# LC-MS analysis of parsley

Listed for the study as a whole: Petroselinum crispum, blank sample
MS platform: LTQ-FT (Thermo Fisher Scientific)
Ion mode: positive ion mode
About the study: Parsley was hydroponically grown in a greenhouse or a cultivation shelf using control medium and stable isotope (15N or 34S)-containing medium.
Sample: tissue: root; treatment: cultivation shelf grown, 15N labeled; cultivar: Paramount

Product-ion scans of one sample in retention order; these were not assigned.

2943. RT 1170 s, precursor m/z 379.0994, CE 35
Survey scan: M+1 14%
strong (>30%): 247.0132 360.7093 361.4419
medium (5-30%): 181.1447 263.9978 282.2220 293.0518 306.9336 331.1941 349.1095

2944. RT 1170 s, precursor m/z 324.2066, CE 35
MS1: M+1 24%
strong (>30%): 268.1884
weak (<5%): 212.0911

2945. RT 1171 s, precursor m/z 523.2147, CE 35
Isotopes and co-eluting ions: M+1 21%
strong (>30%): 182.9974
medium (5-30%): 165.0419
weak (<5%): 272.1538 315.2467 353.2578 393.1130 477.3702 504.5941

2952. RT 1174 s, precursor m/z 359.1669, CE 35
strong (>30%): 258.7995 294.9151 340.7815
medium (5-30%): 115.0096 208.8839 258.0372 294.2125 296.0339 340.0125
weak (<5%): 178.9245

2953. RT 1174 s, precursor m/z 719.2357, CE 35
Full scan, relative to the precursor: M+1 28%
strong (>30%): 279.1502 347.1289 365.1691 548.6122 621.4279
medium (5-30%): 395.1815 481.1368 497.7115 517.6826 673.0759

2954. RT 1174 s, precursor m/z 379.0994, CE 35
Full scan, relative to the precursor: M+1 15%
strong (>30%): 247.0525 361.2342
medium (5-30%): 231.1241 277.0682 287.9791 314.2642 318.8920 333.2996 343.1842 351.8102

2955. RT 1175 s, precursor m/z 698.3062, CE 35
strong (>30%): 445.0651 501.4745 505.0045 509.0597 517.2268 594.7023 601.3737
medium (5-30%): 416.8578 595.3283 681.2446

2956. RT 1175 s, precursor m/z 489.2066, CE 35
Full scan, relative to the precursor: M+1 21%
strong (>30%): 149.0289
medium (5-30%): 183.0439 239.0612 349.2521 359.0311 377.1154 400.9859 412.9368 429.4231 470.9934

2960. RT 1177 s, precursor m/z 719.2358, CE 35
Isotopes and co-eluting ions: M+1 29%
strong (>30%): 305.0456 614.1990

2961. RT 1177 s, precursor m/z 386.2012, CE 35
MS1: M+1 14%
strong (>30%): 114.8798 258.9378 294.9821 305.3252
medium (5-30%): 208.9373 293.8458 324.7336 340.6529 368.3490 371.3524

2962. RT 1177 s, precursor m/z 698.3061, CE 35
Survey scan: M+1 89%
strong (>30%): 482.4468 607.6625 621.6462
medium (5-30%): 363.9946 384.2134 394.3613 397.8445 498.0842 509.8629 636.4566

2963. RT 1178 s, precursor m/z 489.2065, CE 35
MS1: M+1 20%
strong (>30%): 149.1564 359.2098 465.5357 471.2884
medium (5-30%): 282.8587 325.1415 333.2797 357.1791 373.0626 390.9295

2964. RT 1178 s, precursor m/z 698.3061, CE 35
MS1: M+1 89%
strong (>30%): 505.9247 595.0151
medium (5-30%): 387.2734 531.3890 552.5934 568.2856 569.1103

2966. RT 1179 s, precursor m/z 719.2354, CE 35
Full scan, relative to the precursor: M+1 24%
strong (>30%): 396.0917 448.8410 535.2727 682.3330
medium (5-30%): 302.8200 394.9232 497.1660 541.2033

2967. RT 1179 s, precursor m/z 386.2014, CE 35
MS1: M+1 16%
strong (>30%): 295.0228
medium (5-30%): 178.1487 288.9714 305.1100 314.7771 321.1396 343.3348 366.3334 367.7852 371.0316

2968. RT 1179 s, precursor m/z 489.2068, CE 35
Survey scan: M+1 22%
strong (>30%): 148.9909
medium (5-30%): 147.9660 357.1365 395.2570 401.3628 407.6874 409.3623 423.3802 471.2310 473.5321

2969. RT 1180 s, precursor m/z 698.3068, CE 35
strong (>30%): 394.1912 510.1172

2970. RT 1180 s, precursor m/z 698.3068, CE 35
strong (>30%): 281.0779 287.3433 394.9494 507.1149 565.0004 595.0441 681.0590
medium (5-30%): 365.1404 426.7214 653.6631

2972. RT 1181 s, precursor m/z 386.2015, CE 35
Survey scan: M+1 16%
strong (>30%): 258.9176 294.8776 340.2112
medium (5-30%): 257.9262 272.8897 274.0615 323.1520 342.2067 366.1695 368.4286

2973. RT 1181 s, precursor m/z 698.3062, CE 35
strong (>30%): 490.3325 566.2556
medium (5-30%): 394.0818 680.4611

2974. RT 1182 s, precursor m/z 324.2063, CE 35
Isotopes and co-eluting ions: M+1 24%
strong (>30%): 268.1847
weak (<5%): 212.0675

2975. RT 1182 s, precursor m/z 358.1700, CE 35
strong (>30%): 294.2847 295.1673 296.0563 324.7643 341.7550 342.9087
medium (5-30%): 258.8630 259.8584 271.3176 340.8251

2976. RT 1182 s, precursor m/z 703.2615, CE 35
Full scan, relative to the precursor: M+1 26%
strong (>30%): 363.1849 529.1265 677.7243 685.6865
medium (5-30%): 596.9237

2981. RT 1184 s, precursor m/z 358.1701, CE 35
strong (>30%): 258.8203 295.0590 340.7642
medium (5-30%): 114.9580 208.9013 294.3147 340.0699
weak (<5%): 150.0039 178.9072 257.7591

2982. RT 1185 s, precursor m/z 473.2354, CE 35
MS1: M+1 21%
strong (>30%): 265.1354
medium (5-30%): 133.0953 175.0826 193.0396 259.1706 294.8634 340.8863 369.0235 427.0398 427.6880

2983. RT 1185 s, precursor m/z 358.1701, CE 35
strong (>30%): 294.1398 294.9782 295.9698 324.8751 340.8090 341.8329 342.8380
medium (5-30%): 259.8243 271.2594 307.0192

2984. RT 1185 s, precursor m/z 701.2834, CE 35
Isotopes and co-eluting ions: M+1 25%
strong (>30%): 360.3145 450.1337 521.6027 531.1052
medium (5-30%): 535.0989 599.0295

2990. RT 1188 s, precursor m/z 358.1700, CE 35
strong (>30%): 258.7181 294.8745 340.8351
medium (5-30%): 339.9371
weak (<5%): 114.9839 162.8149 226.1115 276.9389

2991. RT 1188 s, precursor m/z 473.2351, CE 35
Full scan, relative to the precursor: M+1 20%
strong (>30%): 265.0033
medium (5-30%): 133.0260 175.0250 258.8810 294.7960 325.2505 340.9697 368.7446 392.1616 469.4720

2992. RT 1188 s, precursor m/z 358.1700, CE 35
strong (>30%): 294.2100 295.0729 295.9945 324.9990 341.0583 341.8553 342.8910
medium (5-30%): 259.9327 289.0850 297.0825

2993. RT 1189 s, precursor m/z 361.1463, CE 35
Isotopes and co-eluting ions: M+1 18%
strong (>30%): 280.1407 324.8078 342.7712
medium (5-30%): 271.1804 276.7769 288.9838 294.2164 296.0123 306.8905 325.8373

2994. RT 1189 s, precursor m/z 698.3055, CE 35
strong (>30%): 530.0695
medium (5-30%): 464.1107 518.0730 521.1590 606.1370 654.0413 655.4991 656.6503

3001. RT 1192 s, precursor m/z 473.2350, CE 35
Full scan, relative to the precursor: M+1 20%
strong (>30%): 132.9789 265.1715
medium (5-30%): 175.1078 259.0294 294.7444 306.9436 340.7731 449.3141
weak (<5%): 397.2603 406.8570

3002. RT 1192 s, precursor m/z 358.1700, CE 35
strong (>30%): 258.8456 295.0199 340.8294
medium (5-30%): 114.9172 208.8778 257.8511 294.2232 340.1922
weak (<5%): 162.9655 339.3763

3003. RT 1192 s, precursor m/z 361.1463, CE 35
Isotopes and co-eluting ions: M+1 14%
strong (>30%): 280.1815 324.3571 325.0123 342.8568
medium (5-30%): 271.0961 289.1989 294.1212 296.9129 341.8593 343.9179

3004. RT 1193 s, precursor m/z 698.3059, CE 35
strong (>30%): 530.1068 546.3704 654.1321 655.8422
medium (5-30%): 500.2437 596.2574 618.4691

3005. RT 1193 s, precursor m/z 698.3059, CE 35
strong (>30%): 530.2112 531.0675
medium (5-30%): 360.1836 567.0723 603.1639 655.6025 682.9520
weak (<5%): 379.3881 584.9623 611.4068

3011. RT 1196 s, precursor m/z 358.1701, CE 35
strong (>30%): 258.7174 294.8781 340.7292
medium (5-30%): 115.0187 208.8116 296.0450 339.8884 341.8031
weak (<5%): 162.9960 227.0028

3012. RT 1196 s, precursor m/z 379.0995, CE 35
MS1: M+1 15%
strong (>30%): 247.0389 361.0753
medium (5-30%): 181.0154 305.3217 307.0490 319.0974 321.1510 333.0679 360.4405 361.9049

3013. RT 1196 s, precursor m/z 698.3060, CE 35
strong (>30%): 360.8557 397.2428 502.3073 651.6733 684.0496
medium (5-30%): 530.0966 539.0467 567.1516 568.9991 581.1906

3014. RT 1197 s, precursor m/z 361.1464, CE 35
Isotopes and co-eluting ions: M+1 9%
strong (>30%): 280.2183 294.2296 324.8792 342.9594
medium (5-30%): 271.2054 297.0221 306.9091 324.2764 342.2608 343.9472

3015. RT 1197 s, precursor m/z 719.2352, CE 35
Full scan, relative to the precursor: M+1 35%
strong (>30%): 396.1339 407.4301 496.2340 557.1286

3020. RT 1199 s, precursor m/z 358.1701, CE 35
strong (>30%): 258.7166 294.9523 340.9321
medium (5-30%): 114.9713 178.8457 208.8830 294.3090 295.9732 340.1702 341.8829

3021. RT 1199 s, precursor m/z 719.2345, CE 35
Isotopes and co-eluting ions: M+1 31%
strong (>30%): 395.2968 527.4860 621.1662 673.1494

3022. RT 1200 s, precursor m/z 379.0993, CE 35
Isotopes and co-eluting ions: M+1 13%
strong (>30%): 247.0730 360.9142
medium (5-30%): 231.1363 275.0936 277.1799 289.2695 314.0435 332.8369 356.2102 369.4521

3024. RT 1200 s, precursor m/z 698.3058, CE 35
strong (>30%): 254.9753 479.4977 520.6647 539.1661 559.3334 595.1628 645.2636 681.1853
medium (5-30%): 463.4533 567.0786

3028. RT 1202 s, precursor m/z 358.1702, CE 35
strong (>30%): 294.9778 340.1707 340.8503
medium (5-30%): 114.8840 208.8359 259.0290 294.3668 296.0142 341.7953
weak (<5%): 162.9894

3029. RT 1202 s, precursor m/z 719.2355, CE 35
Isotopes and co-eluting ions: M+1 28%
strong (>30%): 308.0988 395.2880 511.1537 683.1322
medium (5-30%): 437.0586 543.5539 650.7643

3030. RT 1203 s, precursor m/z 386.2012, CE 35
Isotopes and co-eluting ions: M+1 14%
strong (>30%): 258.8697 294.9905 297.7769 314.1508 362.6772 368.3070
medium (5-30%): 125.0571 178.1978 237.1975 273.1990

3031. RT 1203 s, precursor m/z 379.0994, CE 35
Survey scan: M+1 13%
strong (>30%): 247.0891 361.1245
medium (5-30%): 277.1299 314.9999 319.0976 323.1031 333.2561 335.2078 343.1846 360.3947

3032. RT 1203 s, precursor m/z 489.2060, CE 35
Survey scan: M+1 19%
strong (>30%): 149.0910 300.3733 308.8535 311.9302 359.0896 398.3162 427.4878 470.9529
medium (5-30%): 147.0029 399.4187

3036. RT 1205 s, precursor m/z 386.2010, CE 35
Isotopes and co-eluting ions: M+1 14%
strong (>30%): 294.8647 368.2262
medium (5-30%): 232.9427 265.8901 273.1299 274.0766 313.9823 340.2397 345.0478 366.1783

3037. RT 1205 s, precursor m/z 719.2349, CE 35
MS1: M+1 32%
strong (>30%): 395.3199 443.0183 549.2818 620.1884
medium (5-30%): 387.3839 389.4023 419.9174 701.2087

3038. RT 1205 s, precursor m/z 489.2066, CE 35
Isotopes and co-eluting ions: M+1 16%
strong (>30%): 148.9331 248.9507 341.1562 358.0884 371.6704 428.8368 443.0667 452.6760 457.2351 471.5436

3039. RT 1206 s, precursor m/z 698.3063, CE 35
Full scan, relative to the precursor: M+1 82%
strong (>30%): 471.8777 490.3123 506.1779 566.9821 585.1764 679.5880
medium (5-30%): 425.2698 652.1522 680.6196

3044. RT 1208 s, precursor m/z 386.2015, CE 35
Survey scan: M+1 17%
strong (>30%): 114.9469 258.8228 294.7411 324.2269 325.2273 340.6837 342.3987
medium (5-30%): 141.9349 314.2316 344.8832

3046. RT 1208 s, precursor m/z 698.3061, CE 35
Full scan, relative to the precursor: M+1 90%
strong (>30%): 400.4272 463.0109 526.6324 564.3607 566.2071 680.5620

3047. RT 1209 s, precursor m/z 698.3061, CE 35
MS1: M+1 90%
strong (>30%): 358.8396 431.1642 595.3243 662.7880
medium (5-30%): 523.3288 535.2907 551.1292 680.4335 681.8201

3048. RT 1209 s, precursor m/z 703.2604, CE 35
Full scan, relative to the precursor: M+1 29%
strong (>30%): 309.2551 494.9994 532.1430 571.1383 581.4246 596.2691 626.7086 637.3912 668.2983
medium (5-30%): 405.3307

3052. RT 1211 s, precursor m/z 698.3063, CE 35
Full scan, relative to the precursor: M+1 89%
strong (>30%): 370.6728 455.2409 489.9937 493.0224 563.3284 592.3932
